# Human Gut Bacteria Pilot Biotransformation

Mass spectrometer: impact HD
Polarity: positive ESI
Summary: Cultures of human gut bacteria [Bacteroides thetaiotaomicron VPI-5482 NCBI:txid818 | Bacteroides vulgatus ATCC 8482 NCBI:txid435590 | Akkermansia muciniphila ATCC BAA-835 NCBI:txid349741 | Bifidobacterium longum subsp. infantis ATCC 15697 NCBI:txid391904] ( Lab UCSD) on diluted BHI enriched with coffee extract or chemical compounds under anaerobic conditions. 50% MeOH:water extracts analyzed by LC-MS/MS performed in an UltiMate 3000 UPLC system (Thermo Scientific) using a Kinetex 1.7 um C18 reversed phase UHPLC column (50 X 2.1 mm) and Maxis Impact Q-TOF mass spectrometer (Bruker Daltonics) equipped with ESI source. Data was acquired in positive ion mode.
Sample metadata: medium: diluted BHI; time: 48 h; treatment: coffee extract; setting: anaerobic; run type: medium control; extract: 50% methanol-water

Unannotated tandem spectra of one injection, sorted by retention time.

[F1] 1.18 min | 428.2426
70.0115,137
86.0471,116
129.0630,23
130.0106,167
147.0403,565
148.0434,35
157.0993,176
185.0976,20
227.0780,130
244.1071,999
245.1099,137

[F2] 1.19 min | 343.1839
70.0114,457
72.0275,101
83.9950,124
84.0306,161
86.0470,239
102.0102,78
110.0272,245
127.0466,999
129.0628,248
136.0376,90
147.0759,103
155.0471,868
156.0467,120
173.0594,148
183.0836,168
183.1202,162
201.0948,85
227.0861,83

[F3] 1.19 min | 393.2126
70.0106,106
84.0319,148
86.0106,138
86.0470,219
110.0270,102
120.0389,448
129.0627,196
164.0733,304
177.0701,126
189.0567,465
196.1051,123
212.1016,257
230.1150,999
231.1178,152
307.1481,115
309.1649,633
310.1672,120
357.1925,171

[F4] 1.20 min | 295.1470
84.0311,126
86.0467,370
98.9291,231
101.0246,99
110.0275,201
120.0396,999
121.0426,126
129.0624,180
134.9582,99
136.0377,282
165.0222,96
166.0531,294
167.0568,89
176.9587,159
194.9717,220
212.9848,173
230.1138,96
236.9599,127

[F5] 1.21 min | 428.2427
70.0113,145
86.0472,98
129.0628,22
130.0106,143
147.0404,545
148.0434,37
157.0994,167
185.0983,21
227.0785,110
244.1071,999
245.1100,124

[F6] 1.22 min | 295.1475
83.9943,96
84.0305,166
86.0473,294
98.9293,266
110.0284,180
116.9454,166
120.0397,999
121.0437,103
129.0629,141
134.9594,103
136.0377,411
150.9339,112
165.0222,138
166.0536,290
176.9586,127
194.9724,226
212.9848,148
236.9595,138

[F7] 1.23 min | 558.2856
86.0475,127
143.0438,182
147.0401,389
155.0469,141
171.0446,870
188.0743,172
214.0940,182
244.1069,178
256.1451,138
258.1251,134
260.1408,310
284.1418,500
343.1507,143
384.2135,146
388.1710,137
412.2107,124
430.2220,999
431.2249,210

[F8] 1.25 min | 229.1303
70.0115,493
72.0279,263
78.9686,82
84.0296,146
84.9894,101
86.0472,747
98.9293,262
110.0263,62
112.9910,60
113.0645,144
116.0284,999
129.0609,102
130.0267,75
134.9387,106
141.0661,279
152.9530,64
170.9212,57
186.9065,72

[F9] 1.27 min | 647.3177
129.0621,36
171.0441,35
227.0918,37
229.1313,80
244.1170,146
255.0896,53
272.1151,82
470.2307,74
556.2936,79
566.2915,117
567.2936,42
583.3188,999
584.3229,314
585.3267,50
630.2958,35
644.3365,155
645.3423,71
647.3193,942

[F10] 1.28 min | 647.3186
227.0887,31
229.1319,83
244.1178,137
255.0874,66
272.1158,81
355.1597,39
470.2304,51
556.2927,69
566.2907,143
567.2955,40
583.3188,882
584.3228,281
585.3245,51
630.2921,39
632.3021,30
644.3353,111
645.3356,59
647.3190,999

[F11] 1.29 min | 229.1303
70.0115,411
72.0279,208
78.9711,132
84.0305,166
84.9892,205
86.0474,796
98.9300,87
110.0265,71
112.9917,186
113.0645,431
114.0671,92
116.0280,999
116.9448,91
129.0638,139
141.0650,691
169.0653,124
194.9709,70
204.9207,70

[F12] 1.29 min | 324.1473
70.0112,174
86.0110,92
86.0468,95
110.0285,106
112.0434,109
120.0393,165
143.0818,101
166.0536,74
175.0877,97
178.0597,105
186.8983,90
200.1233,128
210.0618,93
213.0610,87
255.0881,75
272.1161,999
273.1194,120
292.1478,91

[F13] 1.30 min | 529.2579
70.0110,168
110.0273,184
127.0469,311
129.0630,252
155.0468,582
159.0427,197
187.0410,375
187.0780,999
201.0601,192
226.0943,102
227.0875,128
244.1066,633
245.1091,95
256.1080,101
284.1060,407
286.1227,92
373.1607,849
374.1640,184

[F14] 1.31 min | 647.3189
227.0868,30
229.1311,91
244.1166,152
255.0880,53
272.1157,84
329.1793,31
470.2301,82
556.2958,71
566.2911,144
567.2944,42
583.3187,999
584.3214,323
585.3233,51
630.2956,32
632.2978,35
644.3339,81
645.3401,40
647.3199,997

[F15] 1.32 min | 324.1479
70.0115,138
110.0276,85
112.0444,90
120.0393,139
129.0641,72
143.0809,72
166.0547,100
175.0884,101
178.0592,83
183.1195,102
186.8978,106
200.1229,151
210.0620,94
213.0613,118
229.1314,76
272.1162,999
273.1183,128
292.1475,75

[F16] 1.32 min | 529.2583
70.0114,210
110.0287,100
127.0467,309
129.0629,200
155.0466,781
159.0429,256
171.0452,109
187.0420,434
187.0788,856
188.0821,123
201.0589,238
244.1065,617
256.1084,141
276.1022,105
284.1052,466
373.1614,999
374.1642,223
527.2870,117

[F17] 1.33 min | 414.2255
70.0119,134
86.0469,92
110.0277,32
127.0473,38
129.0633,40
130.0105,205
143.0810,212
144.0851,26
147.0405,634
148.0435,36
155.0476,66
197.9462,30
215.9567,34
227.0797,139
228.0802,29
244.1070,999
245.1100,117
292.9686,40

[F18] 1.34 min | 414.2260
70.0113,129
86.0471,106
101.0254,23
127.0459,24
129.0620,29
130.0116,171
143.0812,227
144.0843,20
147.0404,628
148.0430,41
155.0465,45
197.9449,21
215.9615,25
226.0939,23
227.0781,132
244.1072,999
245.1101,109

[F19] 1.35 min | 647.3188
227.0884,52
229.1300,65
244.1179,140
255.0885,69
272.1162,111
310.1343,37
355.1561,38
470.2307,70
556.2943,66
566.2916,156
567.2933,45
583.3199,963
584.3217,330
585.3224,62
632.2953,46
644.3355,52
645.3385,37
647.3203,999

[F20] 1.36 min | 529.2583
70.0114,181
127.0465,289
129.0638,182
155.0473,675
156.0490,97
159.0420,224
171.0452,108
187.0415,270
187.0789,441
201.0596,311
219.0722,118
244.1074,273
256.1084,136
276.1007,133
284.1057,464
373.1606,999
374.1637,239
527.2856,180

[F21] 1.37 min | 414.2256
70.0113,163
83.9949,22
86.0470,91
129.0623,25
130.0105,176
143.0812,198
147.0403,604
148.0432,35
155.0473,31
197.9465,21
227.0787,115
244.1068,999
245.1100,117

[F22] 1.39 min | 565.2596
70.0117,123
136.0371,250
137.0408,41
145.0245,76
147.0391,96
157.0628,252
185.0617,394
186.0645,46
207.0856,162
224.0791,56
234.0850,251
235.0846,73
242.0904,55
244.0695,43
244.1087,52
313.1350,87
331.1474,999
332.1511,161

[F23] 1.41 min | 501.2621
86.0110,119
86.0475,195
129.0625,162
133.0221,74
143.0442,254
143.0805,113
171.0444,999
171.0804,86
172.0478,131
188.0738,72
203.1125,161
244.1059,85
256.1450,298
284.1423,304
299.1184,127
373.1981,559
374.2006,108
384.2139,81

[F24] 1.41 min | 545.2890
70.0117,123
119.0400,214
129.0629,95
143.0442,118
171.0433,321
171.0819,86
195.0491,100
199.0806,92
202.0908,86
213.0591,92
215.1134,999
216.1163,103
230.0897,680
242.0915,147
244.1080,89
316.1709,235
331.1473,216
375.1403,371

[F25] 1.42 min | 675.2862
70.0118,57
157.0632,81
185.0629,177
199.0429,28
217.0563,67
227.0421,45
235.0684,183
244.1057,70
245.0545,259
266.1040,26
298.1229,26
314.1202,53
332.1311,999
333.1341,195
334.1323,33
344.1320,48
431.2068,44
436.2247,29

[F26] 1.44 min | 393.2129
120.0394,73
150.0556,403
154.0527,74
164.0738,98
180.0715,121
182.0871,142
189.0566,74
198.0848,282
210.0854,103
212.1012,100
216.0977,999
217.1011,93
230.1155,313
231.1463,75
309.1651,692
310.1690,128
339.1780,145
357.1902,222

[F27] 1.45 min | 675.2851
70.0113,38
157.0623,78
185.0624,171
186.0649,33
199.0439,35
217.0548,82
227.0422,44
235.0691,164
244.1077,63
245.0545,222
266.1038,29
314.1183,43
332.1310,999
333.1342,171
334.1364,27
344.1313,59
431.2065,41
436.2226,38

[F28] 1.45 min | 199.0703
72.8850,19
84.0310,21
90.8998,19
98.9296,116
116.9436,94
130.0262,41
131.0212,77
132.9189,49
134.9586,69
150.9337,52
155.0263,24
156.0251,26
157.0334,101
158.0372,75
182.0398,45
184.0445,972
185.0475,87
199.0698,999

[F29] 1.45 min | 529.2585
70.0112,320
127.0472,250
129.0628,257
147.0396,112
155.0472,820
159.0431,143
187.0413,189
187.0772,255
201.0593,358
219.0737,140
244.1058,362
256.1107,121
276.0996,188
284.1071,526
284.1400,92
373.1606,999
374.1631,244
527.2834,151

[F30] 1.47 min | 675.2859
157.0621,56
185.0617,151
199.0433,31
217.0571,59
227.0415,47
235.0694,174
244.1075,81
245.0552,205
266.1048,29
314.1180,56
323.1306,29
332.1313,999
333.1346,185
334.1365,29
344.1333,60
408.2248,32
431.2047,48
436.2231,65

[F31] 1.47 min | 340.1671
70.0112,467
86.0473,164
110.0276,999
120.0389,364
129.0621,242
130.0114,221
147.0409,368
155.0562,451
175.0890,167
177.0713,136
227.0787,268
244.1069,440
249.0758,289
266.1053,887
288.0918,239
305.1191,380
306.1063,137
323.1313,823

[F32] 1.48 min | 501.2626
86.0111,159
86.0474,172
129.0621,204
143.0454,278
143.0813,147
171.0449,999
172.0483,95
187.0778,110
188.0743,123
197.1004,105
203.0750,99
203.1114,119
244.1060,131
256.1446,315
284.1421,264
299.1173,99
373.1970,448
374.2023,128

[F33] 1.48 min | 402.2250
70.0116,142
72.0278,212
86.0470,419
110.0269,92
127.0460,84
129.0629,599
133.0221,999
134.0256,79
143.0825,201
155.0482,116
157.0633,184
159.0418,68
171.0810,533
172.0831,75
215.0774,112
232.1045,114
244.1068,93
289.1344,70

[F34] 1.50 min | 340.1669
70.0109,412
86.0465,194
110.0277,999
120.0395,339
129.0632,129
130.0109,202
147.0401,347
155.0572,621
175.0883,132
186.0582,136
227.0790,212
244.1069,252
249.0766,299
266.1046,710
288.0922,349
305.1192,403
323.1313,685
324.1345,134

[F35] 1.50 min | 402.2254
70.0114,86
72.0274,279
83.9960,64
84.0307,78
86.0467,403
110.0277,118
127.0476,101
129.0626,562
133.0222,999
143.0811,282
155.0472,115
157.0636,133
171.0445,63
171.0810,609
172.0859,81
215.0755,72
232.1048,152
244.1065,71

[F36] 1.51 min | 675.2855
70.0117,43
157.0633,76
185.0623,173
217.0555,52
227.0407,42
235.0691,203
244.1079,72
245.0547,235
246.0583,34
266.1065,54
314.1198,50
332.1313,999
333.1345,145
334.1399,30
344.1329,46
408.2306,30
431.2088,47
436.2232,77

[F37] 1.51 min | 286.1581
70.0113,999
84.0304,281
86.0468,254
103.0064,99
110.0284,479
112.0420,107
116.0288,110
120.0408,222
127.0469,939
128.0495,73
129.0625,265
132.0657,126
155.0466,238
156.0439,98
175.0876,111
211.1169,90
229.1315,434
230.1334,90

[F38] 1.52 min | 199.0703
98.9298,131
116.9447,108
131.0216,72
132.9191,41
134.9579,96
150.9337,74
152.9709,40
156.0234,27
157.0363,126
158.0363,95
168.9461,24
182.0400,49
184.0442,999
185.0478,143
199.0702,870

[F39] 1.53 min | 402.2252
70.0113,119
72.0276,279
84.0317,78
86.0471,423
87.0063,72
110.0279,55
129.0629,628
133.0222,999
134.0258,68
143.0809,147
155.0470,83
157.0645,161
171.0812,545
172.0827,72
173.0594,58
215.0779,64
232.1065,135
270.1604,57

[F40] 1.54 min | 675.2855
70.0106,42
157.0626,78
185.0629,180
217.0556,50
227.0426,43
235.0695,180
244.1063,76
245.0546,210
266.1045,50
314.1185,46
323.1317,32
332.1307,999
333.1357,157
334.1371,33
344.1333,53
408.2249,27
431.2050,34
436.2221,71

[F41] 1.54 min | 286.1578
70.0112,999
83.0107,120
84.0316,180
86.0474,464
110.0278,304
120.0392,129
127.0473,929
129.0637,343
150.9179,134
155.0466,211
156.0426,154
158.0602,114
168.9266,116
169.0973,120
170.9241,130
175.0872,146
229.1293,475
269.1320,137

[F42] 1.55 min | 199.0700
72.8838,27
98.9292,170
116.9439,68
130.0252,24
131.0213,65
132.9191,55
134.9578,66
150.9331,61
152.9721,58
156.0220,25
157.0361,104
158.0363,100
182.0411,46
183.0453,32
184.0448,999
185.0476,104
199.0706,996

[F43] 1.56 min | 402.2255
70.0121,83
72.0279,167
84.0303,140
86.0474,516
87.0063,99
110.0271,140
127.0466,85
129.0627,569
130.0649,59
133.0222,999
134.0244,56
143.0815,164
157.0634,147
171.0451,61
171.0807,493
231.0997,56
232.1069,89
244.1062,73

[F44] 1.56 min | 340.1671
70.0109,270
86.0466,153
110.0278,999
120.0395,730
129.0632,191
130.0113,200
147.0416,302
155.0566,489
173.0598,170
177.0708,211
215.9598,121
227.0785,211
244.1073,260
249.0772,228
266.1036,695
288.0912,223
305.1198,350
323.1319,631

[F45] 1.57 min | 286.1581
70.0116,865
78.9697,97
83.9939,128
84.0304,214
86.0470,247
110.0284,484
112.0448,109
127.0464,999
128.0521,95
129.0632,260
143.0813,122
152.9538,96
155.0466,248
156.0463,142
158.0598,119
170.9225,91
175.0861,139
229.1301,553

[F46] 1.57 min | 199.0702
90.9000,28
98.9288,184
110.0273,28
116.9431,100
131.0205,49
132.9202,78
134.9580,63
150.9343,88
152.9728,28
156.0208,32
157.0311,92
158.0378,87
182.0419,55
183.0377,25
184.0441,999
185.0470,86
199.0700,826

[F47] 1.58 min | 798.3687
155.0458,80
187.0771,68
268.1090,110
284.1026,93
325.1362,62
357.1660,150
424.1739,116
442.1881,145
454.2237,999
455.2268,196
511.2480,272
512.2495,124
555.2326,64
612.2673,138
612.2945,161
613.2957,71
780.3610,75
798.3671,765

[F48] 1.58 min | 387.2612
70.0114,157
84.0313,170
110.0273,133
112.0438,117
127.0458,133
129.0628,235
154.9501,137
158.0575,160
175.0880,446
185.0728,163
230.1146,252
239.1281,361
257.1409,119
271.1579,328
274.1691,999
275.1702,174
288.1844,137
387.2616,464

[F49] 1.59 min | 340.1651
70.0109,318
86.0473,161
110.0276,663
120.0393,999
129.0629,192
147.0402,195
155.0576,352
173.0604,303
175.0864,358
177.0718,312
197.9465,165
227.0779,180
244.1069,185
249.0768,214
266.1052,536
288.0910,186
305.1185,287
323.1292,468

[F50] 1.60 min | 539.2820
70.0115,114
86.0104,77
127.0468,748
129.0629,82
155.0469,617
156.0480,96
171.0440,133
215.1136,359
250.0964,80
255.1234,140
268.1113,153
272.1441,78
312.1509,167
325.1340,192
385.1996,236
421.2130,235
482.2563,163
539.2897,999

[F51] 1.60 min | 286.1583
70.0112,999
72.0271,76
83.9929,68
84.0312,301
86.0466,235
110.0282,617
112.0433,84
116.0286,152
120.0387,105
127.0475,634
129.0633,276
154.0473,103
155.0464,192
156.0431,88
175.0863,105
211.1197,96
229.1304,392
269.1337,72

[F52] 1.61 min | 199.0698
90.9005,28
98.9295,238
116.9439,150
130.0241,34
131.0212,70
132.9194,70
134.9585,89
142.0166,31
150.9325,103
152.9718,30
156.0206,60
157.0317,87
158.0375,114
182.0413,39
183.0367,25
184.0444,999
185.0468,161
199.0699,922

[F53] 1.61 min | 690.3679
84.0313,124
129.0618,280
173.0970,230
197.1367,60
201.0960,123
214.1670,67
215.1125,67
242.1649,79
249.0505,177
316.1336,88
330.1532,55
343.2218,120
373.1593,141
414.2995,73
442.2955,114
449.1806,84
557.3273,87
690.3696,999

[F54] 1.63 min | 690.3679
84.0309,115
129.0625,249
173.0971,227
185.0988,66
197.1361,103
201.0952,207
214.1660,73
242.1630,75
249.0504,158
316.1371,66
343.2208,152
348.1294,50
373.1613,124
414.2976,89
442.2942,95
449.1795,73
557.3293,89
690.3688,999

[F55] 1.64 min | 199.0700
90.8998,33
98.9291,252
110.0281,26
116.9438,150
131.0212,50
132.9193,93
134.9571,83
150.9331,120
152.9707,45
155.0249,27
156.0202,55
157.0382,100
158.0388,78
159.0400,27
182.0403,46
184.0441,999
185.0468,119
199.0699,961

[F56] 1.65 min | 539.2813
70.0110,180
127.0467,999
128.0500,76
155.0468,828
156.0490,83
171.0453,120
215.1133,519
250.0961,102
255.1215,112
268.1092,192
272.1422,121
312.1511,122
325.1348,170
385.1975,307
386.2011,83
482.2568,227
521.2682,77
539.2867,782

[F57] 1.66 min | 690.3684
84.0310,119
129.0631,276
173.0977,207
185.0988,64
197.1364,91
201.0969,202
215.1122,52
242.1650,95
249.0492,160
316.1348,78
330.1501,55
343.2221,132
373.1603,126
414.2990,146
442.2956,98
449.1825,95
557.3295,62
690.3692,999

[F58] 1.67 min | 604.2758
86.0113,89
129.0629,96
150.0231,77
169.0289,134
171.0441,710
186.0579,217
230.0891,237
230.1150,96
242.1283,260
244.1080,122
244.1437,204
249.1053,131
270.1255,627
271.1283,107
419.1877,999
420.1894,246
455.2217,83
488.2486,90

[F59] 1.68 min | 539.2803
70.0114,147
127.0469,999
128.0501,75
155.0467,869
156.0505,82
171.0449,92
215.1130,567
216.1175,65
250.0965,81
268.1102,192
272.1410,107
325.1351,159
385.1982,365
386.2016,88
482.2558,218
483.2594,82
521.2671,56
539.2837,514

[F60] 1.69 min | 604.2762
129.0629,109
143.0453,87
150.0231,81
169.0289,104
171.0448,654
186.0572,176
230.0899,240
242.1276,303
244.1078,95
244.1432,168
248.1268,61
249.1041,126
270.1252,580
419.1873,999
420.1912,202
421.1856,65
455.2187,80
572.2711,71

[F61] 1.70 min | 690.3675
84.0319,138
129.0618,254
171.0447,100
173.0963,224
197.1357,103
201.0967,248
215.1112,81
249.0491,178
260.1019,80
302.1554,128
316.1342,84
330.1508,104
343.2199,134
373.1590,155
414.3000,121
442.2984,123
449.1845,78
690.3696,999

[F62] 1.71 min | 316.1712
70.0115,301
84.0311,211
86.0470,324
98.9294,715
104.9884,227
110.0279,256
116.9435,581
120.0398,243
129.0625,182
134.9582,274
149.0235,489
152.9727,172
156.0422,128
157.0647,163
176.9585,305
178.9912,121
194.9724,999
212.9841,395

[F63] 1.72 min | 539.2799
70.0110,183
127.0469,999
128.0505,73
155.0472,843
156.0491,62
171.0448,89
215.1136,543
216.1158,63
250.0968,98
268.1095,170
272.1399,121
325.1348,165
385.1983,335
386.2015,74
482.2558,250
483.2574,91
521.2689,68
539.2803,454

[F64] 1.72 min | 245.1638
69.0155,94
70.0123,126
84.0309,176
86.0468,999
87.0502,79
110.0264,83
120.0395,153
129.0623,54
132.0631,75
140.9747,56
156.9956,77
167.9532,92
171.8773,78
182.9770,70
185.9631,181
186.8977,198
200.9889,163
204.9124,73

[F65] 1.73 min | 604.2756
143.0441,90
150.0231,119
169.0299,106
171.0441,755
172.0480,63
186.0570,166
230.0899,217
242.1276,301
244.1061,82
244.1434,188
249.1041,162
270.1255,647
271.1261,99
293.1680,65
419.1874,999
420.1903,221
421.1858,65
455.2184,85

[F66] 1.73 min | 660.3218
86.0472,80
143.0817,69
159.0423,98
171.0441,432
188.0753,67
203.1116,91
256.1446,193
284.1424,339
285.1439,62
288.1009,126
300.1023,65
373.1971,999
374.1999,203
458.1824,104
543.2751,81
571.2709,196
572.2740,66
660.3243,125

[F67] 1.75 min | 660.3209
131.0426,56
143.0813,80
159.0426,105
171.0442,391
171.0801,61
203.1126,106
256.1441,183
284.1424,357
285.1446,56
288.1012,80
367.1870,60
373.1967,999
374.2012,204
458.1826,77
543.2755,73
571.2715,199
572.2717,65
660.3198,137

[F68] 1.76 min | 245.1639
69.0155,84
70.0122,91
84.0304,113
86.0471,999
87.0516,50
110.0282,146
120.0384,92
132.0616,63
140.9783,34
156.9927,90
167.0480,35
167.9496,38
168.8851,47
181.0664,52
182.9806,41
185.9622,110
186.8983,159
200.9914,162

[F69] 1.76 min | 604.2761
129.0625,85
143.0448,106
150.0226,92
169.0278,115
171.0442,655
186.0572,183
230.0901,248
242.1276,265
244.1047,91
244.1425,150
249.1051,151
270.1256,656
271.1287,85
293.1710,68
419.1876,999
420.1906,217
421.1838,87
455.2194,95

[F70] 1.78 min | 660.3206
86.0476,91
143.0447,57
143.0804,86
159.0426,133
171.0450,426
171.0809,58
203.1118,121
256.1449,196
284.1425,395
288.1013,128
367.1873,63
373.1972,999
374.2001,173
458.1825,110
543.2757,57
571.2706,179
572.2750,57
660.3228,112

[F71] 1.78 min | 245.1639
69.0159,160
70.0124,96
84.0319,223
86.0469,999
87.0492,58
110.0273,160
120.0397,154
147.0741,54
153.8595,64
156.9946,114
158.9758,66
168.8849,150
171.8719,106
181.0670,91
182.9773,113
185.9631,357
186.8986,272
200.9899,328

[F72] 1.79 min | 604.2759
129.0626,107
150.0218,103
169.0288,150
171.0449,740
186.0570,188
230.0898,313
230.1141,122
242.1288,364
244.1058,185
244.1429,194
248.1285,95
249.1034,124
270.1249,736
271.1267,113
419.1875,999
420.1902,236
421.1910,98
455.2195,100

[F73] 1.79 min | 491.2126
70.0114,113
86.0471,67
100.9791,58
129.0621,51
139.9727,42
154.0161,61
171.0442,283
181.0303,52
182.0151,680
183.0169,53
183.1191,86
199.0454,51
203.0775,39
229.1309,999
230.1344,125
246.0224,76
263.0502,87
427.2117,62

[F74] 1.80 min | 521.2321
86.0109,151
102.0092,80
120.0387,223
130.0103,155
143.0447,148
147.0410,517
171.0442,274
177.0706,180
187.0415,196
197.1004,141
204.0710,409
205.0718,88
215.1143,284
241.0584,81
243.1116,103
259.0719,132
317.1309,999
318.1343,160
